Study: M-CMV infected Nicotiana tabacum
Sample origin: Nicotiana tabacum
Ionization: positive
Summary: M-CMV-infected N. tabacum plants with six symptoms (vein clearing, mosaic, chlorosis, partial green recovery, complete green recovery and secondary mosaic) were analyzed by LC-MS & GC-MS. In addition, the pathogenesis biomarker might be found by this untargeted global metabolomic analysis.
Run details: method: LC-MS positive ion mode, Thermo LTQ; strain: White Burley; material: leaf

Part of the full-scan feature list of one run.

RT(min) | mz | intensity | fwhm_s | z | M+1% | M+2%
2.31 | 366.2 | 1.6e4 | 4 | - | - | -
2.31 | 270.1 | 1.9e4 | 2 | - | - | -
2.31 | 356.0 | 1.6e4 | 3 | - | - | -
2.32 | 274.2 | 2.0e4 | 2 | - | - | -
2.33 | 118.0 | 5.6e4 | 23 | - | - | -
2.33 | 188.0 | 4.1e4 | 3 | - | - | -
2.33 | 456.3 | 1.5e4 | 1 | - | - | -
2.34 | 296.0 | 4.8e4 | 5 | - | - | -
2.34 | 351.2 | 4.7e4 | 3 | - | - | -
2.34 | 148.0 | 3.3e4 | 22 | - | - | -
2.34 | 303.5 | 3.2e4 | 4 | - | - | -
2.34 | 322.3 | 1.4e4 | 3 | - | - | -
2.34 | 351.4 | 3.8e4 | 3 | - | - | -
2.34 | 726.5 | 3.5e4 | 2 | - | - | -
2.34 | 486.4 | 2.4e4 | 2 | - | - | -
2.34 | 133.0 | 2.1e4 | 37 | - | - | -
2.34 | 238.2 | 1.5e4 | 3 | - | - | -
2.35 | 387.2 | 2.5e4 | 2 | - | - | -
2.35 | 177.1 | 1.7e4 | 11 | - | - | -
2.35 | 259.3 | 1.6e4 | 2 | - | - | -
2.36 | 342.1 | 6.5e4 | 2 | 1 | 29 | 13
2.36 | 599.6 | 4.8e4 | 2 | 1 | 29 | 13
2.36 | 246.0 | 2.5e4 | 17 | - | - | -
2.36 | 244.2 | 2.1e4 | 7 | - | - | -
2.36 | 347.2 | 2.1e4 | 2 | - | - | -
2.36 | 334.8 | 1.7e4 | 5 | - | - | -
2.36 | 564.5 | 1.6e4 | 2 | - | - | -
2.37 | 407.7 | 4.3e4 | 3 | - | - | -
2.37 | 213.0 | 2.5e4 | 10 | - | - | -
2.37 | 247.1 | 1.6e4 | 8 | - | - | -
2.37 | 349.4 | 1.6e4 | 2 | - | - | -
2.37 | 245.1 | 1.4e4 | 6 | - | - | -
2.37 | 323.3 | 5.1e4 | 2 | - | - | -
2.37 | 176.1 | 5.0e4 | 3 | - | - | -
2.37 | 408.2 | 3.6e4 | 3 | 1 | 30 | -
2.37 | 518.7 | 3.2e4 | 3 | - | - | -
2.37 | 157.1 | 2.0e4 | 23 | - | - | -
2.37 | 268.1 | 1.8e4 | 8 | - | - | -
2.37 | 310.2 | 1.8e4 | 4 | - | - | -
2.37 | 297.0 | 1.8e4 | 8 | - | - | -
2.37 | 240.1 | 1.7e4 | 13 | - | - | -
2.37 | 288.2 | 1.7e4 | 3 | - | - | -
2.37 | 242.1 | 1.6e4 | 5 | - | - | -
2.37 | 548.5 | 1.5e4 | 2 | - | - | -
2.37 | 520.2 | 1.4e4 | 2 | 1 | 40 | -
2.37 | 329.1 | 1.4e4 | 2 | - | - | -
2.38 | 160.1 | 2.1e4 | 22 | - | - | -
2.39 | 281.2 | 4.4e4 | 2 | - | - | -
2.39 | 117.0 | 2.3e4 | 9 | - | - | -
2.39 | 180.1 | 7.2e4 | 15 | - | - | -
2.39 | 282.2 | 1.7e4 | 4 | - | - | -
2.39 | 263.2 | 1.6e4 | 3 | - | - | -
2.39 | 253.2 | 1.5e4 | 8 | - | - | -
2.39 | 126.1 | 1.4e4 | 25 | - | - | -
2.40 | 445.9 | 3.5e4 | 4 | 1 | 44 | -
2.40 | 224.1 | 2.5e4 | 19 | - | - | -
2.40 | 144.1 | 2.4e4 | 17 | - | - | -
2.40 | 129.1 | 1.8e4 | 26 | - | - | -
2.41 | 195.1 | 7.0e4 | 16 | - | - | -
2.41 | 581.5 | 4.0e4 | 3 | - | - | -
2.41 | 524.4 | 2.0e4 | 2 | - | - | -
2.41 | 255.2 | 1.4e4 | 5 | - | - | -
2.41 | 489.1 | 1.4e4 | 7 | 1 | 32 | -
2.42 | 340.2 | 4.3e4 | 2 | 1 | 24 | -
2.42 | 353.1 | 1.9e4 | 3 | - | - | -
2.42 | 471.3 | 1.8e4 | 8 | - | - | -
2.42 | 380.2 | 1.4e4 | 4 | - | - | -
2.42 | 265.2 | 4.0e4 | 2 | - | - | -
2.42 | 221.0 | 2.9e4 | 2 | - | - | -
2.42 | 334.5 | 2.5e4 | 4 | - | - | -
2.42 | 442.8 | 2.2e4 | 4 | - | - | -
2.42 | 162.1 | 2.2e4 | 5 | - | - | -
2.42 | 260.1 | 2.0e4 | 4 | - | - | -
2.42 | 143.1 | 2.0e4 | 39 | - | - | -
2.42 | 478.5 | 1.8e4 | 14 | - | - | -
2.42 | 726.5 | 1.7e4 | 2 | 1 | 33 | -
2.44 | 509.3 | 4.4e4 | 2 | 1 | 50 | -
2.44 | 503.4 | 3.4e4 | 2 | - | - | -
2.44 | 334.8 | 3.1e4 | 5 | - | - | -
2.44 | 487.2 | 2.2e4 | 5 | - | - | -
2.44 | 486.4 | 1.7e4 | 3 | - | - | -
2.45 | 582.7 | 3.3e4 | 6 | - | - | -
2.45 | 442.0 | 3.0e4 | 4 | - | - | -
2.45 | 519.2 | 2.4e4 | 3 | - | - | -
2.45 | 151.1 | 6.8e4 | 3 | - | - | -
2.45 | 112.0 | 4.0e4 | 2 | - | - | -
2.45 | 172.1 | 2.8e4 | 4 | - | - | -
2.46 | 389.6 | 5.1e4 | 4 | - | - | -
2.46 | 189.1 | 2.1e4 | 12 | - | - | -
2.47 | 292.4 | 5.1e4 | 4 | - | - | -
2.47 | 473.1 | 1.7e4 | 10 | - | - | -
2.48 | 371.3 | 5.1e4 | 2 | - | - | -
2.48 | 377.2 | 4.5e4 | 2 | 1 | 22 | -
2.48 | 193.2 | 2.0e4 | 2 | - | - | -
2.48 | 278.5 | 7.1e4 | 8 | - | - | -
2.48 | 295.9 | 4.9e4 | 10 | - | - | -
2.48 | 583.8 | 4.9e4 | 4 | 1 | 29 | -
2.48 | 479.6 | 2.0e4 | 3 | - | - | -
2.48 | 215.1 | 1.6e4 | 14 | - | - | -
2.48 | 548.5 | 1.5e4 | 3 | - | - | -
2.48 | 568.3 | 1.4e4 | 3 | 1 | 51 | -
2.49 | 90.1 | 4.1e4 | 31 | - | - | -
2.49 | 85.0 | 3.8e4 | 22 | - | - | -
2.49 | 564.5 | 3.4e4 | 2 | - | - | -
2.49 | 236.0 | 2.8e4 | 6 | - | - | -
2.49 | 286.3 | 2.1e4 | 18 | - | - | -
2.49 | 308.2 | 1.9e4 | 2 | - | - | -
2.49 | 503.1 | 1.5e4 | 2 | - | - | -
2.49 | 591.2 | 1.4e4 | 6 | - | - | -
2.50 | 234.1 | 3.5e4 | 3 | - | - | -
2.50 | 272.2 | 2.4e4 | 4 | - | - | -
2.50 | 242.2 | 2.0e4 | 2 | - | - | -
2.50 | 359.3 | 1.9e4 | 2 | - | - | -
2.50 | 329.3 | 1.5e4 | 2 | - | - | -
2.50 | 598.3 | 5.8e4 | 6 | - | - | -
2.50 | 416.4 | 2.5e4 | 2 | - | - | -
2.50 | 333.4 | 1.6e4 | 2 | - | - | -
2.50 | 345.3 | 1.4e4 | 4 | - | - | -
2.50 | 480.3 | 1.4e4 | 4 | 1 | 38 | -
2.51 | 350.4 | 1.9e4 | 3 | - | - | -
2.51 | 604.2 | 1.9e4 | 2 | - | - | -
2.51 | 479.2 | 1.9e4 | 3 | - | - | -
2.51 | 346.2 | 1.8e4 | 2 | - | - | -
2.51 | 267.4 | 1.7e4 | 4 | - | - | -
2.51 | 274.1 | 1.6e4 | 2 | - | - | -
2.51 | 466.3 | 1.5e4 | 3 | - | - | -
2.52 | 496.5 | 3.4e4 | 2 | - | - | -
2.52 | 392.1 | 3.3e4 | 3 | - | - | -
2.52 | 497.4 | 2.7e4 | 2 | 1 | 44 | -
2.53 | 276.1 | 6.5e4 | 2 | 1 | 23 | -
2.53 | 173.1 | 1.9e4 | 39 | - | - | -
2.53 | 275.3 | 1.5e4 | 2 | - | - | -
2.53 | 295.3 | 4.1e4 | 6 | - | - | -
2.53 | 146.0 | 3.6e4 | 4 | - | - | -
2.53 | 356.2 | 3.5e4 | 2 | 1 | 33 | 27
2.53 | 484.4 | 2.5e4 | 3 | 1 | 37 | -
2.53 | 285.2 | 1.8e4 | 2 | - | - | -
2.54 | 413.2 | 4.0e4 | 2 | 1 | 34 | -
2.54 | 314.2 | 1.9e4 | 2 | - | - | -
2.54 | 247.1 | 1.5e4 | 7 | - | - | -
2.55 | 405.6 | 2.9e4 | 3 | - | - | -
2.55 | 613.7 | 2.8e4 | 2 | - | - | -
2.55 | 309.3 | 1.8e4 | 10 | - | - | -
2.56 | 318.0 | 6.2e4 | 2 | 1 | 26 | -
2.56 | 218.1 | 3.9e4 | 3 | - | - | -
2.56 | 323.3 | 2.3e4 | 2 | - | - | -
2.56 | 259.2 | 1.4e4 | 4 | - | - | -
2.56 | 162.1 | 2.3e4 | 4 | - | - | -
2.56 | 231.3 | 1.6e4 | 4 | - | - | -
2.57 | 230.1 | 2.1e4 | 6 | - | - | -
2.57 | 471.4 | 1.9e4 | 4 | - | - | -
2.57 | 564.5 | 1.7e4 | 7 | - | - | -
2.57 | 578.0 | 1.5e4 | 4 | - | - | -
2.58 | 578.4 | 2.6e4 | 4 | - | - | -
2.58 | 86.2 | 2.3e4 | 21 | - | - | -
2.59 | 433.3 | 3.6e4 | 2 | 1 | 35 | -
2.59 | 400.5 | 2.0e4 | 2 | - | - | -
2.59 | 344.2 | 1.7e4 | 2 | - | - | -
2.59 | 156.2 | 1.6e4 | 2 | - | - | -
2.59 | 334.6 | 1.4e4 | 2 | - | - | -
2.59 | 263.2 | 1.8e4 | 2 | - | - | -
2.59 | 637.7 | 1.6e4 | 2 | - | - | -
2.60 | 360.3 | 7.4e4 | 3 | - | - | -
2.60 | 501.7 | 3.3e4 | 6 | - | - | -
2.60 | 509.5 | 3.1e4 | 6 | - | - | -
2.60 | 258.2 | 1.9e4 | 4 | - | - | -
2.60 | 381.3 | 1.5e4 | 2 | - | - | -
2.61 | 252.1 | 3.1e4 | 2 | - | - | -
2.61 | 365.2 | 2.7e4 | 2 | - | - | -
2.61 | 237.0 | 2.0e4 | 3 | - | - | -
2.61 | 257.2 | 1.6e4 | 2 | - | - | -
2.61 | 219.1 | 5.6e4 | 2 | - | - | -
2.61 | 227.2 | 3.8e4 | 2 | - | - | -
2.61 | 213.1 | 3.6e4 | 2 | - | - | -
2.61 | 215.0 | 3.3e4 | 2 | - | - | -
2.61 | 358.8 | 3.1e4 | 1 | - | - | -
2.61 | 250.9 | 3.1e4 | 2 | - | - | -
2.61 | 179.1 | 3.0e4 | 2 | - | - | -
2.61 | 220.1 | 2.4e4 | 7 | - | - | -
2.62 | 403.4 | 6.6e4 | 3 | - | - | -
2.62 | 225.1 | 3.2e4 | 2 | - | - | -
2.62 | 363.3 | 2.7e4 | 4 | - | - | -
2.62 | 162.2 | 2.2e4 | 3 | - | - | -
2.62 | 240.3 | 2.1e4 | 2 | - | - | -
2.62 | 725.2 | 2.0e4 | 3 | - | - | -
2.62 | 229.1 | 1.8e4 | 4 | - | - | -
2.62 | 484.8 | 1.6e4 | 5 | - | - | -
2.62 | 726.8 | 1.6e4 | 4 | - | - | -
2.62 | 533.1 | 1.6e4 | 2 | - | - | -
2.62 | 604.1 | 1.5e4 | 2 | - | - | -
2.62 | 476.2 | 1.5e4 | 3 | - | - | -
2.63 | 450.2 | 3.2e4 | 2 | 1 | 31 | -
2.63 | 290.3 | 2.9e4 | 3 | - | - | -
2.63 | 789.5 | 2.5e4 | 2 | 1 | 36 | -
2.63 | 456.2 | 2.5e4 | 2 | - | - | -
2.63 | 222.2 | 2.2e4 | 2 | - | - | -
2.63 | 461.4 | 1.8e4 | 2 | - | - | -
2.63 | 140.1 | 1.6e4 | 2 | - | - | -
2.63 | 508.4 | 1.5e4 | 3 | - | - | -
2.63 | 221.1 | 5.0e4 | 2 | - | - | -
2.63 | 576.9 | 4.2e4 | 2 | - | - | -
2.63 | 289.2 | 3.6e4 | 2 | - | - | -
2.63 | 468.4 | 1.6e4 | 6 | - | - | -
2.63 | 472.2 | 1.5e4 | 3 | 1 | 48 | -
2.63 | 313.4 | 1.4e4 | 2 | - | - | -
2.64 | 254.1 | 6.8e4 | 2 | - | - | -
2.64 | 306.2 | 6.5e4 | 3 | 1 | 21 | -
2.64 | 439.0 | 4.6e4 | 2 | - | - | -
2.64 | 300.0 | 4.0e4 | 2 | - | - | -
2.64 | 375.4 | 3.6e4 | 2 | - | - | -
2.64 | 557.3 | 3.3e4 | 4 | - | - | -
2.64 | 336.2 | 3.3e4 | 2 | - | - | -
2.64 | 426.1 | 3.2e4 | 2 | - | - | -
2.64 | 558.0 | 3.1e4 | 3 | 1 | 54 | -
2.64 | 366.1 | 3.0e4 | 2 | - | - | -
2.64 | 265.2 | 2.9e4 | 2 | - | - | -
2.64 | 335.3 | 2.5e4 | 2 | - | - | -
2.64 | 440.3 | 2.2e4 | 2 | - | - | -
2.64 | 427.3 | 2.1e4 | 3 | - | - | -
2.64 | 357.4 | 2.0e4 | 3 | - | - | -
2.64 | 401.3 | 2.0e4 | 4 | - | - | -
2.64 | 459.2 | 2.0e4 | 5 | - | - | -
2.64 | 328.3 | 2.0e4 | 2 | - | - | -
2.64 | 428.2 | 1.7e4 | 2 | - | - | -
2.64 | 656.1 | 1.7e4 | 3 | - | - | -
2.64 | 470.2 | 1.6e4 | 3 | - | - | -
2.64 | 429.3 | 1.6e4 | 4 | - | - | -
2.65 | 329.4 | 7.4e4 | 2 | 1 | 36 | -
2.65 | 354.1 | 6.6e4 | 2 | 1 | 16 | -
2.65 | 167.4 | 4.5e4 | 2 | - | - | -
2.65 | 374.3 | 3.9e4 | 2 | - | - | -
2.65 | 574.0 | 3.4e4 | 4 | - | - | -
2.65 | 435.3 | 2.4e4 | 2 | - | - | -
2.65 | 433.2 | 2.0e4 | 2 | - | - | -
2.65 | 576.2 | 1.8e4 | 3 | - | - | -
2.65 | 442.1 | 1.7e4 | 3 | - | - | -
2.65 | 253.3 | 1.5e4 | 9 | - | - | -
2.65 | 436.3 | 1.4e4 | 3 | - | - | -
2.65 | 352.3 | 5.5e4 | 3 | - | - | -
2.65 | 421.4 | 4.9e4 | 3 | - | - | -
2.65 | 439.4 | 4.1e4 | 3 | - | - | -
2.65 | 374.5 | 3.7e4 | 2 | - | - | -
2.65 | 590.2 | 3.2e4 | 2 | - | - | -
2.65 | 381.4 | 2.2e4 | 2 | - | - | -
2.65 | 598.7 | 2.1e4 | 5 | - | - | -
2.65 | 512.3 | 1.9e4 | 2 | - | - | -
2.65 | 513.1 | 1.8e4 | 2 | 1 | 37 | -
2.65 | 311.2 | 1.7e4 | 2 | - | - | -
2.65 | 592.9 | 1.7e4 | 4 | - | - | -
2.65 | 351.3 | 1.4e4 | 2 | - | - | -
2.66 | 574.5 | 5.5e4 | 3 | - | - | -
2.66 | 434.2 | 4.3e4 | 3 | - | - | -
2.66 | 591.2 | 4.1e4 | 2 | - | - | -
2.66 | 216.0 | 3.9e4 | 3 | - | - | -
2.66 | 422.3 | 3.4e4 | 2 | - | - | -
2.66 | 456.6 | 2.3e4 | 3 | - | - | -
2.66 | 373.5 | 2.2e4 | 3 | - | - | -
2.66 | 382.3 | 1.7e4 | 2 | - | - | -
2.66 | 629.2 | 1.7e4 | 2 | 1 | 46 | -
2.66 | 307.1 | 1.4e4 | 2 | - | - | -
2.67 | 622.3 | 6.9e4 | 2 | - | - | -
2.67 | 606.2 | 6.9e4 | 2 | 1 | 58 | 26
2.67 | 575.0 | 4.8e4 | 2 | - | - | -
2.67 | 384.2 | 4.7e4 | 3 | - | - | -
2.67 | 609.2 | 3.9e4 | 1 | 1 | 44 | -
2.67 | 245.1 | 3.7e4 | 3 | - | - | -
2.67 | 383.4 | 3.5e4 | 1 | - | - | -
2.67 | 413.3 | 2.7e4 | 3 | - | - | -
2.67 | 569.4 | 2.2e4 | 2 | 1 | 57 | -
2.67 | 834.4 | 1.8e4 | 2 | - | - | -
2.67 | 594.1 | 1.7e4 | 3 | - | - | -
2.67 | 611.3 | 1.7e4 | 2 | - | - | -
2.67 | 773.9 | 1.6e4 | 3 | - | - | -
2.67 | 455.2 | 1.4e4 | 4 | - | - | -
2.67 | 464.2 | 1.4e4 | 2 | - | - | -
2.67 | 573.6 | 6.0e4 | 4 | - | - | -
2.67 | 596.4 | 3.6e4 | 2 | - | - | -
2.67 | 347.2 | 2.9e4 | 2 | - | - | -
2.67 | 568.7 | 2.9e4 | 3 | - | - | -
2.67 | 388.9 | 2.7e4 | 1 | - | - | -
2.67 | 774.8 | 2.6e4 | 2 | 1 | 20 | -
2.67 | 454.3 | 1.9e4 | 3 | - | - | -
2.67 | 268.2 | 1.7e4 | 6 | - | - | -
2.67 | 470.7 | 1.6e4 | 5 | - | - | -
2.67 | 511.3 | 1.5e4 | 3 | - | - | -
2.68 | 363.3 | 5.2e4 | 2 | 1 | 21 | -
2.68 | 183.2 | 3.3e4 | 3 | - | - | -
2.68 | 302.2 | 3.2e4 | 4 | - | - | -
2.68 | 568.2 | 1.6e4 | 7 | - | - | -
2.69 | 517.2 | 5.8e4 | 5 | 1 | 24 | -
2.69 | 150.1 | 5.6e4 | 18 | - | - | -
2.69 | 481.1 | 2.1e4 | 12 | - | - | -
2.69 | 380.0 | 1.6e4 | 3 | - | - | -
2.69 | 525.8 | 1.5e4 | 6 | - | - | -
2.69 | 330.2 | 1.4e4 | 2 | - | - | -
2.69 | 191.1 | 3.4e4 | 3 | - | - | -
2.69 | 174.1 | 3.3e4 | 2 | - | - | -
2.69 | 533.2 | 3.0e4 | 3 | - | - | -
2.69 | 505.4 | 1.7e4 | 2 | - | - | -
2.69 | 567.2 | 1.7e4 | 5 | - | - | -
2.70 | 702.1 | 3.4e4 | 2 | - | - | -
2.71 | 333.1 | 6.3e4 | 2 | - | - | -
2.71 | 334.2 | 5.9e4 | 2 | - | - | -
2.71 | 498.9 | 3.8e4 | 2 | - | - | -
2.71 | 499.8 | 3.3e4 | 4 | - | - | -
2.71 | 447.6 | 1.5e4 | 5 | - | - | -
2.72 | 161.1 | 3.5e4 | 6 | - | - | -
2.72 | 324.5 | 2.6e4 | 2 | - | - | -
2.72 | 336.3 | 2.5e4 | 2 | - | - | -
2.72 | 725.4 | 2.3e4 | 5 | - | - | -
2.72 | 357.4 | 6.3e4 | 4 | 1 | 23 | -
2.72 | 713.6 | 2.3e4 | 2 | - | - | -
2.72 | 497.1 | 2.2e4 | 4 | - | - | -
2.72 | 726.5 | 2.1e4 | 5 | - | - | -
2.72 | 581.7 | 1.5e4 | 5 | - | - | -
2.72 | 460.3 | 1.4e4 | 3 | - | - | -
2.72 | 435.7 | 1.4e4 | 4 | - | - | -
2.73 | 348.3 | 5.4e4 | 2 | 1 | 35 | -
2.73 | 212.2 | 4.8e4 | 2 | - | - | -
2.73 | 295.3 | 4.2e4 | 5 | - | - | -
2.73 | 419.3 | 3.8e4 | 2 | 1 | 32 | -
2.73 | 584.2 | 2.2e4 | 5 | - | - | -
2.73 | 465.3 | 2.2e4 | 2 | - | - | -
2.73 | 350.4 | 2.2e4 | 2 | 1 | 33 | -
2.73 | 318.3 | 2.1e4 | 4 | - | - | -
2.73 | 515.7 | 1.8e4 | 4 | - | - | -
2.73 | 227.1 | 1.4e4 | 7 | - | - | -
2.74 | 116.0 | 7.2e4 | 6 | - | - | -
2.74 | 457.4 | 3.6e4 | 2 | - | - | -
2.74 | 500.5 | 3.6e4 | 5 | - | - | -
2.74 | 152.1 | 3.3e4 | 5 | - | - | -
2.74 | 256.3 | 2.6e4 | 3 | - | - | -
2.74 | 484.4 | 2.6e4 | 4 | - | - | -
2.74 | 452.2 | 2.2e4 | 3 | - | - | -
2.74 | 148.0 | 2.2e4 | 6 | - | - | -
2.74 | 213.0 | 2.0e4 | 4 | - | - | -
2.74 | 133.0 | 1.8e4 | 6 | - | - | -
2.74 | 160.2 | 1.8e4 | 12 | - | - | -
2.74 | 558.5 | 1.7e4 | 3 | - | - | -
2.74 | 517.7 | 1.7e4 | 5 | - | - | -
2.74 | 404.4 | 1.7e4 | 2 | - | - | -
2.74 | 451.6 | 1.7e4 | 5 | - | - | -
2.74 | 488.9 | 1.6e4 | 6 | - | - | -
2.74 | 464.1 | 1.4e4 | 3 | - | - | -
2.75 | 195.1 | 5.1e4 | 5 | - | - | -
2.75 | 236.0 | 4.5e4 | 2 | - | - | -
2.75 | 210.0 | 4.0e4 | 4 | - | - | -
2.75 | 86.3 | 3.8e4 | 2 | - | - | -
2.75 | 85.0 | 3.7e4 | 5 | - | - | -
2.75 | 190.1 | 3.2e4 | 3 | - | - | -
2.75 | 716.2 | 3.0e4 | 2 | - | - | -
2.75 | 209.2 | 3.0e4 | 4 | - | - | -
2.75 | 441.2 | 2.8e4 | 7 | - | - | -
2.75 | 162.1 | 2.7e4 | 5 | - | - | -
2.75 | 440.2 | 2.6e4 | 2 | - | - | -
2.75 | 266.2 | 2.4e4 | 5 | - | - | -
2.75 | 92.2 | 2.3e4 | 6 | - | - | -
2.75 | 119.0 | 2.1e4 | 5 | - | - | -
2.75 | 436.3 | 2.0e4 | 2 | - | - | -
2.75 | 403.3 | 1.7e4 | 2 | - | - | -
2.75 | 581.3 | 1.6e4 | 5 | - | - | -
2.75 | 138.1 | 1.6e4 | 6 | - | - | -
2.75 | 217.1 | 1.6e4 | 5 | - | - | -
2.75 | 134.0 | 1.5e4 | 4 | - | - | -
2.75 | 792.1 | 1.4e4 | 3 | 1 | 56 | -
2.75 | 721.5 | 1.4e4 | 1 | - | - | -
2.75 | 501.2 | 3.0e4 | 3 | - | - | -
2.75 | 194.1 | 2.9e4 | 4 | - | - | -
2.75 | 469.2 | 2.7e4 | 6 | - | - | -
2.75 | 167.0 | 2.5e4 | 6 | - | - | -
2.75 | 101.0 | 2.4e4 | 5 | - | - | -
2.75 | 532.4 | 2.2e4 | 7 | 1 | 45 | -
2.75 | 470.2 | 2.1e4 | 2 | - | - | -
2.75 | 468.3 | 2.1e4 | 2 | - | - | -
2.75 | 438.2 | 1.9e4 | 2 | - | - | -
2.75 | 439.4 | 1.8e4 | 3 | - | - | -
2.75 | 173.1 | 1.8e4 | 5 | - | - | -
2.75 | 298.2 | 1.7e4 | 3 | - | - | -
2.75 | 290.3 | 1.6e4 | 4 | - | - | -
2.75 | 422.7 | 1.6e4 | 7 | - | - | -
2.75 | 117.0 | 1.5e4 | 6 | - | - | -
2.75 | 325.1 | 1.5e4 | 3 | - | - | -
2.77 | 326.1 | 4.8e4 | 2 | - | - | -
2.77 | 485.6 | 3.5e4 | 2 | - | - | -
2.77 | 488.2 | 3.0e4 | 4 | - | - | -
2.77 | 378.4 | 2.0e4 | 3 | - | - | -
2.77 | 510.3 | 2.0e4 | 3 | - | - | -
2.77 | 260.1 | 1.8e4 | 7 | - | - | -
2.77 | 676.0 | 1.5e4 | 4 | - | - | -
2.77 | 316.1 | 1.5e4 | 3 | - | - | -
2.77 | 508.1 | 5.1e4 | 2 | 1 | 46 | -
2.77 | 335.9 | 1.7e4 | 3 | - | - | -
2.77 | 597.7 | 1.7e4 | 5 | - | - | -
2.78 | 273.0 | 4.8e4 | 2 | - | - | -
2.78 | 851.8 | 4.4e4 | 2 | - | - | -
2.78 | 852.9 | 3.8e4 | 2 | 1 | 78 | -
2.78 | 284.1 | 2.9e4 | 3 | - | - | -
2.78 | 377.3 | 2.3e4 | 3 | - | - | -
2.78 | 620.2 | 2.2e4 | 2 | - | - | -
2.78 | 368.0 | 2.0e4 | 2 | - | - | -
